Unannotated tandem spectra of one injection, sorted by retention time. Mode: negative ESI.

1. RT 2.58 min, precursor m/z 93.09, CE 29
> 92.80|100%
> 60.01|1%

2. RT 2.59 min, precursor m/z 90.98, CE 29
> 90.88|100%
> 89.98|17%

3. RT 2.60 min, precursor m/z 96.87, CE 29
> 96.68|100%
> 52.72|3%
> 66.94|1%

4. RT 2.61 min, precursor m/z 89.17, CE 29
> 88.80|100%
> 74.89|1%

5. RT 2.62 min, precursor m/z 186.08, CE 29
> 166.92|100%
> 168.05|87%
> 123.85|53%
> 124.94|51%
> 165.96|48%
> 147.96|38%
> 146.93|34%
> 92.85|28%
> 91.90|27%
> 122.84|24%
> 90.83|19%
> 140.87|18%
> 145.94|18%
> 115.79|15%
> 116.93|14%
> 121.92|14%
> 155.05|14%
> 148.97|12%
> 134.96|9%
> 111.03|8%
> 186.09|8%
> 89.81|8%
> 115.03|7%
> 153.86|6%
> 110.04|6%
> 102.94|5%
> 88.87|5%
> 141.88|5%

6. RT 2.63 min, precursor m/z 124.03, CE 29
> 61.66|100%
> 79.63|72%
> 123.91|34%
> 104.93|10%
> 59.72|4%
> 103.92|4%
> 105.76|4%
> 90.81|2%

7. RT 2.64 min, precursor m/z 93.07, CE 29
> 92.77|100%
> 92.03|8%

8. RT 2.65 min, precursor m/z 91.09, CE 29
> 90.85|100%
> 70.90|1%
> 76.96|1%
> 75.87|1%

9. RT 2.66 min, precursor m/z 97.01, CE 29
> 96.66|100%
> 52.57|3%

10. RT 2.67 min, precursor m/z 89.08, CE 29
> 88.76|100%
> 87.80|16%

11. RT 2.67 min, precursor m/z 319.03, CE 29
> 137.94|100%
> 183.98|71%
> 181.90|37%
> 274.95|9%
> 301.13|8%
> 182.82|7%
> 257.08|5%
> 139.91|4%
> 122.94|3%
> 247.12|3%
> 302.13|2%

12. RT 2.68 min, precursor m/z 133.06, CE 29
> 132.92|100%
> 114.71|3%
> 88.88|1%

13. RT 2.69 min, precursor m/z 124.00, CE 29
> 61.65|100%
> 79.46|93%
> 123.84|33%
> 104.91|20%
> 103.83|9%
> 105.90|3%
> 92.00|2%

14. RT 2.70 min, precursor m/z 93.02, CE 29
> 92.81|100%
> 73.85|1%
> 72.93|1%

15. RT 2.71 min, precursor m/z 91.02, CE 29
> 90.74|100%
> 59.91|1%
> 71.92|1%

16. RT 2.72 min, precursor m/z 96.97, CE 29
> 96.65|100%
> 52.74|3%

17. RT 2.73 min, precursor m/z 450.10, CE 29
> 432.17|100%
> 332.06|73%
> 360.17|21%
> 433.27|19%
> 333.15|11%
> 372.01|5%
> 361.17|5%
> 272.16|3%
> 330.13|3%
> 342.16|2%

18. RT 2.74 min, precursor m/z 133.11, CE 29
> 132.85|100%
> 114.77|4%

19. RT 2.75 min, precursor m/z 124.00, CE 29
> 61.70|100%
> 79.57|87%
> 123.94|31%
> 104.87|20%
> 91.82|5%
> 103.87|5%
> 105.87|4%
> 92.75|3%
> 59.82|3%
> 90.56|3%

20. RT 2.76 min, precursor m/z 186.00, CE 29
> 166.95|100%
> 168.14|55%
> 165.94|44%
> 147.93|44%
> 146.97|43%
> 124.88|39%
> 123.79|34%
> 90.81|33%
> 140.81|32%
> 92.89|27%
> 121.80|17%
> 91.89|16%
> 116.08|16%
> 123.04|15%
> 155.05|12%
> 146.00|11%
> 89.82|10%
> 168.99|9%
> 148.95|9%
> 154.02|8%
> 115.16|8%
> 117.00|8%
> 186.15|7%
> 134.97|7%
> 135.94|6%
> 87.73|6%
> 141.96|6%
> 111.01|6%

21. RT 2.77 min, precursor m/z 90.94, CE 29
> 90.70|100%
> 89.88|19%

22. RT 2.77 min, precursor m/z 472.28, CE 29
> 454.29|100%
> 326.02|11%
> 455.35|5%
> 228.14|3%

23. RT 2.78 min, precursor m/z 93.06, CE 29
> 92.78|100%
> 91.86|6%

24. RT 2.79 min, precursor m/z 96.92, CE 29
> 96.73|100%
> 52.76|4%

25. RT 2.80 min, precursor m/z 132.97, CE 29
> 132.92|100%
> 114.80|3%
> 88.93|1%
> 114.04|1%

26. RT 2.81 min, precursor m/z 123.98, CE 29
> 61.71|100%
> 79.89|34%
> 123.78|30%
> 79.26|23%
> 104.81|19%
> 103.84|6%
> 91.87|3%
> 59.80|3%
> 105.85|2%
> 90.83|2%

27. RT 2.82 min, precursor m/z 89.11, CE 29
> 88.78|100%
> 58.89|1%

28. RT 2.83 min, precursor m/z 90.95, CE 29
> 90.81|100%
> 72.90|1%
> 76.88|1%

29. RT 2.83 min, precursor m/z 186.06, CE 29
> 166.97|100%
> 123.83|53%
> 167.99|47%
> 148.04|44%
> 165.96|39%
> 146.97|36%
> 124.87|36%
> 91.77|28%
> 140.80|22%
> 90.78|20%
> 115.94|15%
> 145.91|12%
> 148.92|12%
> 92.77|11%
> 122.85|11%
> 89.78|11%
> 116.90|11%
> 121.82|10%
> 154.87|10%
> 153.88|9%
> 169.10|8%
> 141.93|7%
> 186.09|6%
> 103.65|6%
> 134.87|6%
> 140.11|5%
> 136.91|4%
> 156.89|4%

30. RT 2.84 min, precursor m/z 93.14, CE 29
> 92.76|100%
> 91.87|4%

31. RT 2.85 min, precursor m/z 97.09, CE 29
> 96.78|100%
> 52.77|3%

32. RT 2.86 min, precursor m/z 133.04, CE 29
> 133.00|100%
> 114.91|3%
> 100.90|1%

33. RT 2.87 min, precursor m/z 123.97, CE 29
> 61.67|100%
> 79.62|64%
> 123.91|23%
> 104.89|10%
> 103.76|7%
> 92.89|4%
> 91.85|2%
> 59.91|2%

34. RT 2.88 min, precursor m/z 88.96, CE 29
> 88.70|100%
> 75.99|1%

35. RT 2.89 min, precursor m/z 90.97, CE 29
> 90.81|100%
> 88.98|1%
> 59.95|1%

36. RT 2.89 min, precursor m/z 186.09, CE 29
> 166.99|100%
> 123.98|59%
> 167.92|55%
> 147.85|53%
> 124.93|45%
> 146.86|38%
> 165.76|28%
> 91.82|25%
> 140.94|19%
> 92.79|19%
> 90.72|19%
> 121.91|17%
> 154.89|17%
> 115.84|15%
> 148.90|15%
> 146.06|15%
> 122.96|13%
> 89.74|11%
> 135.87|11%
> 185.98|10%
> 114.77|10%
> 153.92|9%
> 134.98|8%
> 116.89|7%
> 141.98|7%
> 110.54|7%
> 139.94|6%
> 93.86|6%

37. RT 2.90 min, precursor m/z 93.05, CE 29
> 92.81|100%
> 72.93|1%
> 73.90|1%

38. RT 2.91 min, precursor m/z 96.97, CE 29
> 96.78|100%
> 52.78|4%
> 78.92|1%

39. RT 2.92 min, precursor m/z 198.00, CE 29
> 180.86|100%
> 197.96|3%

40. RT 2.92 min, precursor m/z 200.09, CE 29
> 182.89|100%
> 182.11|49%
> 183.96|7%
> 71.85|3%
> 199.98|2%
> 181.10|2%

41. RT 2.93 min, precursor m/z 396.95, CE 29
> 197.90|100%

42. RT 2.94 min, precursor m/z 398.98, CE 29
> 197.88|100%
> 199.86|53%
> 198.90|50%

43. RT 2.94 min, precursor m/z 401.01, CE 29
> 200.04|100%
> 199.05|35%
> 197.98|34%
> 200.97|30%
> 269.11|12%

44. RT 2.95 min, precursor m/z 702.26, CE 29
> 670.36|100%
> 626.30|78%
> 519.25|42%
> 684.41|35%
> 487.26|28%
> 671.39|27%
> 627.27|22%
> 685.44|11%
> 520.28|9%
> 669.75|8%
> 608.37|6%
> 488.42|6%
> 640.34|5%
> 658.30|5%
> 582.39|4%
> 652.40|4%
> 517.26|3%

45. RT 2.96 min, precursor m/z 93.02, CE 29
> 92.79|100%
> 73.94|1%
> 61.94|1%
> 59.99|1%

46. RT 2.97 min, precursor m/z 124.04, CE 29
> 61.73|100%
> 79.68|92%
> 123.75|36%
> 104.88|17%
> 104.25|9%
> 91.69|5%
> 90.74|3%
> 77.48|3%
> 59.77|3%
> 105.91|2%

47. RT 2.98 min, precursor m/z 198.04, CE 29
> 180.94|100%
> 181.90|9%
> 71.81|2%

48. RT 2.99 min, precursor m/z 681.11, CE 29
> 518.99|100%
> 357.05|8%

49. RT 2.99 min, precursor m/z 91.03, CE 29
> 90.84|100%
> 59.96|1%

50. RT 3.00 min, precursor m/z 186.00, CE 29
> 167.01|100%
> 168.12|45%
> 146.92|44%
> 165.89|41%
> 123.85|32%
> 147.90|31%
> 90.77|23%
> 124.95|22%
> 115.88|22%
> 91.83|22%
> 141.01|16%
> 122.87|16%
> 145.78|15%
> 92.78|12%
> 116.99|11%
> 121.86|11%
> 154.97|11%
> 149.08|10%
> 89.73|10%
> 134.81|7%
> 153.90|5%
> 185.99|5%
> 133.92|5%
> 109.45|4%
> 135.98|4%
> 93.99|4%
> 103.90|3%
> 120.93|3%

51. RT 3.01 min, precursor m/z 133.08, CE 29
> 132.92|100%
> 114.92|4%

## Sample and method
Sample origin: Nicotiana tabacum
This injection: method: LC-MS negative ion mode, Thermo LTQ; material: leaf; strain: White Burley
Study: M-CMV infected Nicotiana tabacum
Accession: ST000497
